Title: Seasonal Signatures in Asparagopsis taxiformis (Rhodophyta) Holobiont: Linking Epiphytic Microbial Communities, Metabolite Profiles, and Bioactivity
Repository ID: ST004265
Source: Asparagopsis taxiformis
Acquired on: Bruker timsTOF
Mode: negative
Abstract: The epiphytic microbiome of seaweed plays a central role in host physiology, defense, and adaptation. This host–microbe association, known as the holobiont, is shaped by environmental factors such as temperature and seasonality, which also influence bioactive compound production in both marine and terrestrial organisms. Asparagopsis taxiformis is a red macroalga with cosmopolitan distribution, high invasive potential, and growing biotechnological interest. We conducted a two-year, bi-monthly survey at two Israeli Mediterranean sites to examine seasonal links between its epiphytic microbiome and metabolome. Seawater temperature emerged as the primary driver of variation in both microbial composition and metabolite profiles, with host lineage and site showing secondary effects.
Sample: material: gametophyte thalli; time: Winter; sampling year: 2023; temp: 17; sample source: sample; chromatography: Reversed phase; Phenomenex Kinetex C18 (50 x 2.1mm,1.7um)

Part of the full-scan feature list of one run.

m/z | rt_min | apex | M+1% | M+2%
678.5114 | 6.51 | 1.8e3 | - | -
620.6407 | 6.51 | 1.7e3 | - | -
622.6426 | 6.51 | 1.5e3 | - | -
646.5869 | 6.51 | 1.4e3 | - | -
330.8402 | 6.51 | 1.2e3 | - | -
708.4201 | 6.54 | 6.9e3 | - | -
618.5726 | 6.54 | 5.9e3 | - | -
616.5759 | 6.54 | 5.8e3 | - | -
590.6987 | 6.54 | 5.1e3 | - | -
656.6611 | 6.54 | 4.4e3 | - | -
654.6621 | 6.54 | 4.4e3 | - | -
592.5741 | 6.54 | 4.0e3 | - | -
588.7009 | 6.54 | 3.7e3 | - | -
592.6961 | 6.54 | 3.2e3 | - | -
658.6604 | 6.54 | 2.5e3 | - | -
586.7041 | 6.54 | 2.0e3 | - | -
518.6771 | 6.57 | 6.3e3 | - | -
282.9748 | 6.57 | 5.2e3 | - | -
520.6738 | 6.57 | 4.9e3 | - | -
516.6794 | 6.57 | 4.6e3 | - | -
354.8648 | 6.57 | 3.9e3 | - | -
536.6892 | 6.57 | 3.7e3 | - | -
658.6066 | 6.57 | 3.0e3 | - | -
654.6135 | 6.57 | 2.9e3 | - | -
614.5777 | 6.57 | 2.8e3 | - | -
656.6115 | 6.57 | 2.7e3 | - | -
528.6972 | 6.57 | 2.4e3 | - | -
312.8361 | 6.57 | 2.2e3 | - | -
648.6182 | 6.57 | 2.1e3 | - | -
660.6059 | 6.57 | 2.0e3 | - | -
332.8392 | 6.57 | 1.6e3 | - | -
818.4537 | 6.57 | 1.1e3 | - | -
450.7061 | 6.60 | 6.8e3 | - | -
442.7142 | 6.60 | 6.5e3 | - | -
382.6931 | 6.60 | 5.9e3 | - | -
390.6847 | 6.60 | 5.8e3 | - | -
710.5009 | 6.60 | 5.5e3 | - | -
708.5022 | 6.60 | 4.2e3 | - | -
428.6980 | 6.60 | 4.2e3 | - | -
712.4981 | 6.60 | 3.6e3 | - | -
632.6601 | 6.60 | 3.4e3 | - | -
103.0038 | 6.60 | 2.8e3 | - | -
684.6430 | 6.60 | 2.4e3 | - | -
714.4934 | 6.60 | 2.1e3 | - | -
310.8393 | 6.60 | 2.0e3 | - | -
602.7157 | 6.60 | 1.9e3 | - | -
600.7185 | 6.60 | 1.8e3 | - | -
682.6443 | 6.60 | 1.7e3 | - | -
724.5684 | 6.60 | 1.5e3 | - | -
468.6130 | 6.62 | 5.4e3 | - | -
466.6151 | 6.62 | 5.2e3 | - | -
630.6619 | 6.62 | 3.0e3 | - | -
698.5331 | 6.62 | 2.9e3 | - | -
470.6104 | 6.62 | 2.6e3 | - | -
552.6780 | 6.62 | 2.0e3 | - | -
448.6545 | 6.62 | 1.7e3 | - | -
772.5135 | 6.62 | 1.6e3 | - | -
584.6043 | 6.66 | 6.7e3 | - | -
294.8441 | 6.66 | 6.3e3 | - | -
265.1090 | 6.66 | 5.7e3 | - | -
582.6086 | 6.66 | 4.7e3 | - | -
292.8462 | 6.66 | 4.4e3 | - | -
244.8284 | 6.66 | 4.0e3 | - | -
465.0927 | 6.66 | 3.6e3 | - | -
768.5181 | 6.66 | 3.4e3 | - | -
340.7509 | 6.66 | 3.1e3 | - | -
770.5145 | 6.66 | 2.8e3 | - | -
242.8301 | 6.66 | 2.4e3 | - | -
766.5155 | 6.66 | 2.4e3 | - | -
528.5811 | 6.66 | 2.2e3 | - | -
246.8263 | 6.66 | 1.9e3 | - | -
590.8888 | 6.66 | 1.8e3 | - | -
342.7488 | 6.66 | 1.8e3 | - | -
550.6796 | 6.66 | 1.6e3 | - | -
338.7533 | 6.66 | 1.5e3 | - | -
530.5793 | 6.66 | 1.5e3 | - | -
724.5112 | 6.66 | 1.5e3 | - | -
676.5127 | 6.66 | 1.3e3 | - | -
584.5209 | 6.68 | 6.0e3 | - | -
426.6663 | 6.68 | 5.5e3 | - | -
346.7577 | 6.68 | 5.0e3 | - | -
776.4455 | 6.68 | 4.2e3 | - | -
344.7595 | 6.68 | 4.0e3 | - | -
778.4428 | 6.68 | 3.8e3 | - | -
814.4641 | 6.68 | 3.5e3 | - | -
498.7043 | 6.68 | 3.3e3 | - | -
290.7668 | 6.68 | 3.2e3 | - | -
404.8185 | 6.68 | 3.1e3 | - | -
442.6782 | 6.68 | 3.1e3 | - | -
297.1540 | 6.68 | 3.0e3 | - | -
774.4472 | 6.68 | 2.8e3 | - | -
500.7028 | 6.68 | 2.5e3 | - | -
496.7066 | 6.68 | 2.5e3 | - | -
542.6159 | 6.68 | 2.2e3 | - | -
816.4614 | 6.68 | 2.2e3 | - | -
780.4414 | 6.68 | 2.2e3 | - | -
810.4690 | 6.68 | 2.1e3 | - | -
446.6564 | 6.68 | 1.8e3 | - | -
322.8075 | 6.68 | 1.7e3 | - | -
636.5907 | 6.68 | 1.6e3 | - | -
416.7629 | 6.68 | 1.5e3 | - | -
414.7653 | 6.68 | 1.5e3 | - | -
160.9221 | 6.68 | 1.5e3 | - | -
722.5686 | 6.68 | 1.4e3 | - | -
162.9204 | 6.68 | 1.4e3 | - | -
588.5171 | 6.71 | 5.7e3 | - | -
414.9047 | 6.71 | 3.9e3 | - | -
812.4668 | 6.71 | 3.1e3 | - | -
416.9021 | 6.71 | 2.4e3 | - | -
348.7550 | 6.71 | 1.8e3 | - | -
610.7430 | 6.71 | 1.6e3 | - | -
140.9196 | 6.71 | 1.4e3 | - | -
858.4530 | 6.71 | 1.2e3 | - | -
541.7054 | 6.73 | 5.9e3 | - | -
539.7073 | 6.73 | 4.8e3 | - | -
380.8634 | 6.73 | 4.0e3 | - | -
404.8343 | 6.73 | 2.8e3 | - | -
556.7295 | 6.73 | 2.3e3 | - | -
410.8289 | 6.73 | 2.3e3 | - | -
608.7324 | 6.73 | 2.2e3 | - | -
558.7270 | 6.73 | 2.2e3 | - | -
860.4526 | 6.73 | 1.6e3 | - | -
328.8810 | 6.73 | 1.2e3 | - | -
543.7035 | 6.75 | 4.5e3 | - | -
276.9373 | 6.75 | 4.3e3 | - | -
786.4294 | 6.75 | 4.2e3 | - | -
188.9057 | 6.75 | 2.8e3 | - | -
382.8608 | 6.75 | 2.5e3 | - | -
790.4261 | 6.75 | 2.3e3 | - | -
606.7308 | 6.75 | 2.3e3 | - | -
378.8643 | 6.75 | 2.2e3 | - | -
554.7317 | 6.75 | 1.6e3 | - | -
636.8762 | 6.75 | 1.5e3 | - | -
654.7169 | 6.75 | 1.4e3 | - | -
166.8976 | 6.75 | 1.4e3 | - | -
782.4349 | 6.75 | 1.3e3 | - | -
510.8079 | 6.75 | 1.1e3 | - | -
206.8315 | 6.76 | 6.6e3 | - | -
291.2004 | 6.76 | 5.5e3 | - | -
788.4276 | 6.76 | 3.9e3 | - | -
784.4323 | 6.76 | 2.4e3 | - | -
550.6651 | 6.76 | 2.1e3 | - | -
908.3483 | 6.76 | 1.8e3 | - | -
806.4390 | 6.76 | 1.6e3 | - | -
594.7267 | 6.76 | 1.5e3 | - | -
804.4396 | 6.76 | 1.3e3 | - | -
512.6871 | 6.78 | 4.6e3 | - | -
510.6878 | 6.78 | 3.4e3 | - | -
435.2794 | 6.78 | 1.8e3 | - | -
432.7588 | 6.78 | 1.5e3 | - | -
288.7795 | 6.78 | 1.2e3 | - | -
276.7997 | 6.80 | 5.9e3 | - | -
856.3538 | 6.80 | 4.4e3 | - | -
854.3564 | 6.80 | 3.2e3 | - | -
858.3514 | 6.80 | 3.0e3 | - | -
312.8369 | 6.80 | 2.0e3 | - | -
419.6646 | 6.80 | 1.9e3 | - | -
658.6470 | 6.80 | 1.8e3 | - | -
440.8621 | 6.80 | 1.7e3 | - | -
530.6770 | 6.80 | 1.7e3 | - | -
376.7319 | 6.82 | 6.6e3 | - | -
654.6495 | 6.82 | 6.5e3 | - | -
604.6645 | 6.82 | 6.2e3 | - | -
208.8295 | 6.82 | 6.2e3 | - | -
378.7294 | 6.82 | 6.0e3 | - | -
610.6591 | 6.82 | 5.8e3 | - | -
522.7407 | 6.82 | 4.5e3 | - | -
154.0638 | 6.82 | 4.5e3 | - | -
656.6481 | 6.82 | 4.2e3 | - | -
530.7325 | 6.82 | 4.1e3 | - | -
652.6507 | 6.82 | 4.1e3 | - | -
364.8854 | 6.82 | 2.3e3 | - | -
374.7339 | 6.82 | 2.2e3 | - | -
750.9059 | 6.82 | 2.2e3 | - | -
560.6704 | 6.82 | 2.1e3 | - | -
204.9135 | 6.82 | 2.1e3 | - | -
434.7735 | 6.82 | 1.8e3 | - | -
316.7406 | 6.82 | 1.8e3 | - | -
558.6733 | 6.82 | 1.8e3 | - | -
580.6922 | 6.82 | 1.7e3 | - | -
612.6592 | 6.82 | 1.6e3 | - | -
572.7417 | 6.82 | 1.5e3 | - | -
566.7497 | 6.82 | 1.5e3 | - | -
354.8480 | 6.85 | 6.8e3 | - | -
350.8516 | 6.85 | 6.6e3 | - | -
690.4968 | 6.85 | 6.5e3 | - | -
688.4978 | 6.85 | 5.8e3 | - | -
596.6252 | 6.85 | 5.3e3 | - | -
638.5771 | 6.85 | 4.6e3 | - | -
594.6259 | 6.85 | 4.2e3 | 110 | -
686.5005 | 6.85 | 4.0e3 | - | -
518.6955 | 6.85 | 4.0e3 | - | -
692.4958 | 6.85 | 3.9e3 | - | -
482.6743 | 6.85 | 3.6e3 | - | -
586.5690 | 6.85 | 3.5e3 | - | -
598.6235 | 6.85 | 2.6e3 | - | -
568.7476 | 6.85 | 2.6e3 | - | -
592.6271 | 6.85 | 2.5e3 | - | -
480.6772 | 6.85 | 2.4e3 | - | -
100.9863 | 6.85 | 2.1e3 | - | -
